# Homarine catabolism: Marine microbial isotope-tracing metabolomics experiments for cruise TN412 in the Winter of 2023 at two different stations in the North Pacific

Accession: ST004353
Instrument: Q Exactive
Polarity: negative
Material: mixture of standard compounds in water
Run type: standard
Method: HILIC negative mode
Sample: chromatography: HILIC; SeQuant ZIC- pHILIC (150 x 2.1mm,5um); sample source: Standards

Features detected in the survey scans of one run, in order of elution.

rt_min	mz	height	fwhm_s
12.44	327.984	6.0e4	18
12.44	123.901	5.9e4	67
12.46	210.038	2.0e5	11
12.46	212.132	6.7e4	132
12.46	129.055	6.6e4	37
12.47	331.025	1.9e5	11
12.47	61.003	1.3e5	10
12.47	215.992	6.4e4	14
12.47	283.629	5.7e4	12
12.47	212.876	4.6e4	16
12.49	309.044	1.6e5	9
12.49	343.082	9.7e4	8
12.49	86.024	6.4e4	29
12.49	284.268	4.5e4	25
12.50	146.024	5.9e4	82
12.50	155.017	5.4e4	14
12.50	196.054	4.8e4	17
12.52	329.010	1.8e5	9
12.52	135.970	6.1e4	64
12.52	209.975	5.1e4	16
12.55	350.991	5.2e4	5
12.56	221.972	1.6e5	16
12.56	173.984	1.2e5	11
12.56	326.994	1.1e5	7
12.56	367.936	5.9e4	9
12.56	339.904	4.0e4	12
12.58	61.027	9.7e4	8
12.59	166.014	1.4e5	14
12.59	187.996	1.1e5	16
12.59	213.977	9.2e4	9
12.61	243.018	1.1e5	12
12.61	239.945	8.3e4	15
12.62	313.015	9.9e4	10
12.62	315.030	7.9e4	6
12.62	235.953	4.1e4	12
12.64	79.956	1.3e5	25
12.64	71.013	5.7e4	5
12.64	334.997	4.1e4	4
12.65	194.939	4.1e4	4
12.65	174.954	3.9e4	13
12.65	96.008	3.6e4	8
12.65	167.057	2.8e4	7
12.67	173.957	5.0e4	24
12.69	277.054	6.9e4	8
12.69	235.121	5.3e4	23
12.70	211.991	3.8e4	6
12.70	165.040	3.3e4	11
12.70	136.922	3.1e4	6
12.72	311.989	7.3e4	13
12.73	299.035	1.6e5	10
12.73	178.015	1.4e5	9
12.73	283.980	5.3e4	8
12.73	349.111	5.3e4	7
12.73	132.029	3.6e4	6
12.73	222.005	3.4e4	7
12.73	388.892	3.2e4	6
12.73	206.046	2.7e4	6
12.75	228.932	3.4e4	9
12.76	662.102	1.8e5	13
12.76	321.074	8.4e4	8
12.76	343.056	6.7e4	6
12.76	243.987	6.6e4	12
12.76	223.000	5.0e4	11
12.76	157.011	4.1e4	21
12.76	80.916	3.8e4	13
12.78	406.902	1.6e5	41
12.78	199.170	4.6e4	20
12.78	154.959	3.9e4	17
12.79	116.071	1.2e5	10
12.79	132.056	6.0e4	10
12.79	281.991	4.2e4	6
12.82	61.017	2.1e5	10
12.84	142.050	1.6e5	9
12.84	216.019	8.7e4	14
12.84	365.094	7.2e4	6
12.84	375.995	5.7e4	7
12.84	256.012	4.0e4	5
12.84	171.102	3.8e4	10
12.86	288.008	8.7e4	9
12.86	343.113	6.5e4	11
12.86	240.034	5.1e4	6
12.86	314.886	3.8e4	10
12.86	135.970	3.3e4	9
12.86	198.017	3.3e4	6
12.87	222.036	1.4e5	10
12.87	200.041	5.2e4	8
12.89	140.965	4.6e4	25
12.89	180.958	4.2e4	6
12.90	267.993	5.4e4	6
12.90	124.063	3.6e4	15
12.92	61.027	8.4e4	31
12.92	80.011	5.9e4	18
12.92	184.937	4.8e4	13
12.93	246.011	5.8e4	7
12.95	86.516	7.0e4	8
12.95	229.998	5.0e4	10
12.95	257.997	4.2e4	4
12.96	218.005	1.5e5	8
12.96	393.053	6.5e4	6
12.96	371.071	5.8e4	6
12.98	74.024	1.8e5	11
12.98	538.139	1.0e5	7
13.01	349.089	1.2e5	6
13.01	175.044	1.1e5	7
13.01	61.036	8.3e4	44
13.01	368.037	5.6e4	5
13.04	143.070	3.9e4	11
13.06	192.988	1.7e5	12
13.06	343.020	7.1e4	7
13.07	109.040	1.7e5	9
13.07	91.029	9.7e4	10
13.07	86.024	7.3e4	11
13.07	683.226	4.1e4	7
13.07	99.044	2.6e4	11
13.09	96.959	1.2e5	4
13.09	212.238	3.5e4	4
13.10	535.105	8.1e4	9
13.10	364.095	6.3e4	8
13.10	471.136	5.0e4	8
13.10	377.086	4.7e4	6
13.10	363.079	4.6e4	9
13.12	214.970	7.7e4	11
13.12	212.876	5.5e4	5
13.12	188.939	5.1e4	18
13.12	385.074	4.8e4	18
13.12	235.121	4.5e4	12
13.16	117.018	9.6e4	21
13.16	180.958	5.0e4	9
13.18	199.170	4.3e4	14
13.18	120.971	3.8e4	11
13.19	61.010	4.0e4	6
13.21	61.004	7.1e4	13
13.24	61.027	1.0e5	17
13.24	650.037	8.4e4	5
13.26	114.935	4.9e4	10
13.30	190.972	6.5e4	10
13.30	123.901	4.3e4	33
13.30	151.039	3.7e4	16
13.32	338.989	9.7e4	7
13.32	135.970	4.8e4	32
13.33	246.968	6.6e4	9
13.33	212.954	4.2e4	11
13.35	134.046	5.3e4	27
13.36	170.996	6.6e4	14
13.38	358.984	1.0e5	8
13.38	150.970	9.3e4	12
13.38	61.026	8.1e4	9
13.38	359.977	7.5e4	7
13.38	337.996	5.9e4	5
13.38	595.027	3.8e4	6
13.40	229.971	1.5e5	12
13.40	71.013	6.4e4	59
13.40	380.966	6.4e4	6
13.41	223.954	7.7e4	10
13.41	207.977	4.7e4	6
13.41	86.024	4.1e4	10
13.43	168.996	4.2e4	6
13.43	383.932	4.1e4	11
13.46	448.004	8.9e4	8
13.46	295.944	7.6e4	11
13.46	263.948	4.1e4	7
13.46	105.935	3.3e4	8
13.47	61.027	8.8e4	13
13.47	228.028	6.6e4	18
13.47	133.032	3.1e4	7
13.47	224.930	2.7e4	7
13.50	115.003	4.2e4	35
13.50	173.957	2.9e4	5
13.52	228.932	6.0e4	18
13.52	284.268	4.4e4	57
13.54	74.993	1.2e5	75
13.54	61.010	3.7e4	6
13.55	188.939	1.1e5	15
13.55	259.037	1.0e5	10
13.55	254.919	5.7e4	20
13.55	314.886	4.5e4	9
13.55	226.947	3.8e4	20
13.55	265.000	3.5e4	7
13.55	168.049	2.4e4	7
13.57	204.913	3.4e4	11
13.58	140.965	5.0e4	18
13.58	95.975	4.2e4	20
13.58	114.935	3.7e4	7
13.60	235.953	3.7e4	7
13.61	103.003	4.3e4	25
13.63	184.937	6.0e4	20
13.63	194.906	2.6e4	7
13.64	61.036	6.9e4	33
13.64	120.971	6.6e4	8
13.66	82.960	3.2e4	6
13.71	61.027	7.7e4	19
13.71	346.056	4.1e4	11
13.72	243.042	1.9e5	14
13.72	489.042	6.1e4	6
13.72	105.935	4.0e4	8
13.74	124.012	3.0e4	7
13.75	109.040	9.7e4	7
13.75	65.013	9.0e4	22
13.75	91.029	7.7e4	14
13.75	102.055	5.0e4	20
13.75	170.996	4.6e4	20
13.75	503.072	3.7e4	5
13.75	451.079	3.5e4	7
13.77	107.035	1.5e5	6
13.77	283.035	6.4e4	16
13.77	519.052	5.6e4	6
13.77	481.090	4.5e4	10
13.80	503.048	6.9e4	13
13.80	220.983	5.0e4	16
13.80	245.022	4.7e4	28
13.80	157.011	4.0e4	8
13.81	133.013	1.9e5	21
13.81	92.024	6.6e4	6
13.81	239.140	4.2e4	9
13.81	160.961	3.6e4	8
13.83	124.056	2.2e4	5
13.88	135.970	3.5e4	19
13.88	204.913	3.3e4	11
13.88	246.930	2.4e4	7
13.91	235.121	4.8e4	44
13.91	339.905	3.3e4	20
13.91	152.986	2.9e4	15
13.92	214.081	1.8e5	6
13.92	182.996	8.1e4	16
13.92	144.957	8.0e4	14
13.92	509.026	6.5e4	7
13.92	265.000	5.5e4	9
13.92	262.907	4.5e4	18
13.92	268.972	3.5e4	8
13.94	204.979	7.0e4	17
13.94	71.013	6.6e4	17
13.97	140.965	6.6e4	42
13.97	123.901	5.0e4	17
13.97	80.011	5.0e4	55
13.97	226.960	4.1e4	10
13.98	144.975	2.7e4	6
14.00	74.024	2.8e4	8
14.02	137.940	1.6e5	101
14.02	154.947	6.1e4	40
14.02	103.998	5.1e4	14
14.02	168.050	2.9e4	6
14.05	167.057	3.6e4	10
14.05	103.039	2.9e4	8
14.06	212.017	6.3e4	24
14.06	146.965	4.9e4	18
14.06	226.943	3.5e4	17
14.06	194.952	3.5e4	13
14.08	122.967	1.3e5	46
14.08	228.932	8.5e4	25
14.08	61.036	7.8e4	27
14.08	184.937	6.5e4	41
14.08	61.009	3.8e4	6
14.09	61.027	8.9e4	16
14.09	139.937	3.7e4	9
14.09	157.086	2.7e4	10
14.12	143.070	4.8e4	8
14.12	96.008	3.4e4	6
14.14	624.978	6.1e4	13
14.14	171.006	3.0e4	7
14.16	165.019	4.7e4	31
14.17	112.998	5.9e4	19
14.17	180.958	5.9e4	36
14.17	212.876	5.7e4	135
14.17	607.017	4.1e4	13
14.17	204.913	3.7e4	11
14.19	86.024	4.8e4	59
14.19	165.040	3.2e4	6
14.22	65.013	1.1e5	17
14.22	598.018	6.6e4	10
14.22	602.998	5.8e4	12
14.22	122.034	3.0e4	5
14.23	109.040	1.9e5	6
14.23	91.029	1.8e5	11
14.23	609.012	1.4e5	11
14.23	166.957	7.4e4	48
14.23	148.025	6.3e4	24
14.23	89.023	6.1e4	15
14.25	199.170	5.2e4	62
14.25	109.941	4.8e4	18
14.25	95.024	3.9e4	10
14.25	124.011	3.1e4	7
14.26	406.902	1.1e5	19
14.26	254.919	8.3e4	49
14.26	212.132	6.8e4	77
14.26	241.012	5.9e4	15
14.26	170.996	4.6e4	21
14.29	151.039	4.6e4	30
14.31	284.268	5.3e4	29
14.32	222.915	1.2e5	33
14.34	106.040	1.8e5	5
14.36	146.965	4.1e4	6
14.36	110.939	3.8e4	8
14.37	162.959	1.4e5	9
14.37	314.886	6.3e4	43
14.37	194.952	3.3e4	7
14.37	176.941	2.6e4	6
14.39	156.942	1.8e5	43
14.39	135.035	2.9e4	9
14.40	384.033	2.0e5	13
14.40	406.015	8.1e4	11
14.42	427.997	5.9e4	7
14.42	204.913	3.3e4	6
14.45	235.121	4.7e4	20
14.48	180.521	6.1e4	15
14.48	263.475	5.4e4	15
14.51	91.029	8.8e4	8
14.51	168.960	3.2e4	7
14.53	78.958	1.0e5	13
14.53	129.055	6.1e4	83
14.53	212.954	4.7e4	8
14.53	160.961	4.3e4	9
14.54	151.039	4.0e4	17
14.56	527.957	6.5e4	8
14.56	103.998	4.9e4	30
14.57	149.008	2.0e5	18
14.57	232.895	9.3e4	11
14.57	764.050	7.8e4	14
14.57	199.170	4.1e4	7
14.57	339.905	3.5e4	8
14.59	230.897	1.2e5	9
14.59	115.003	3.7e4	9
14.62	620.020	5.3e4	15
14.65	123.901	3.7e4	21
14.67	116.922	6.5e4	9
14.68	208.929	1.1e5	14
14.68	189.947	1.0e5	14
14.68	61.036	8.7e4	24
14.68	187.946	7.0e4	16
14.68	128.971	5.4e4	15
14.70	114.925	1.7e5	14
14.70	109.040	1.0e5	6
14.70	418.867	6.2e4	9
14.71	106.980	5.6e4	11
14.71	527.958	5.3e4	5
14.71	283.629	5.2e4	100
14.71	151.969	4.9e4	7
14.71	398.860	4.7e4	7
14.73	71.013	1.6e5	15
14.73	101.060	1.5e5	114
14.73	248.922	1.0e5	14
14.73	242.905	7.7e4	12
14.74	214.080	2.0e5	22
14.74	168.981	1.3e5	13
14.74	190.962	4.6e4	9
14.74	282.898	4.3e4	9
14.76	396.884	1.6e5	9
14.76	190.940	1.5e5	13
14.76	398.881	1.1e5	7
14.76	165.019	4.1e4	23
14.78	246.927	5.9e4	9
14.79	210.926	4.0e4	9
14.81	61.004	7.0e4	34
14.81	157.011	3.7e4	9
14.82	338.066	5.1e4	9
14.82	233.975	4.3e4	14
14.85	195.050	4.2e4	16
14.87	102.055	5.1e4	8
14.87	168.960	3.7e4	12
14.88	166.957	4.1e4	14
14.90	169.098	5.5e4	9
14.92	162.959	1.1e5	13
14.92	206.967	7.4e4	17
14.93	250.948	1.3e5	20
14.93	74.993	1.1e5	14
14.93	172.957	6.6e4	11
14.93	184.937	6.1e4	17
14.93	314.886	5.7e4	13
14.93	176.941	3.6e4	12
14.93	228.949	3.4e4	8
14.93	262.907	2.9e4	6
14.95	122.967	1.1e5	19
14.95	222.915	8.2e4	13
14.95	145.123	3.7e4	16
14.97	354.879	3.8e4	7
14.97	139.937	3.7e4	10
14.98	156.942	1.4e5	15
14.98	101.060	1.0e5	6
14.98	124.053	3.1e4	11
15.00	103.998	3.7e4	13
15.00	226.942	3.7e4	12
15.01	188.939	9.1e4	11
15.01	194.952	5.1e4	14
15.01	151.039	3.5e4	12
15.03	254.919	9.7e4	19
15.03	135.970	3.3e4	6
15.03	80.011	3.1e4	5
15.04	366.022	5.4e4	7
15.04	109.941	3.2e4	15
15.06	633.127	1.0e5	7
15.06	61.027	9.0e4	20
15.09	88.987	1.7e5	18
15.09	117.018	6.2e4	29
15.10	123.901	3.8e4	12
15.12	61.115	1.7e5	11
15.12	709.112	9.4e4	9
15.12	344.542	8.8e4	15
15.14	192.910	4.4e4	11
15.14	86.024	3.4e4	13
15.15	160.952	1.1e5	12
15.15	107.035	6.4e4	9
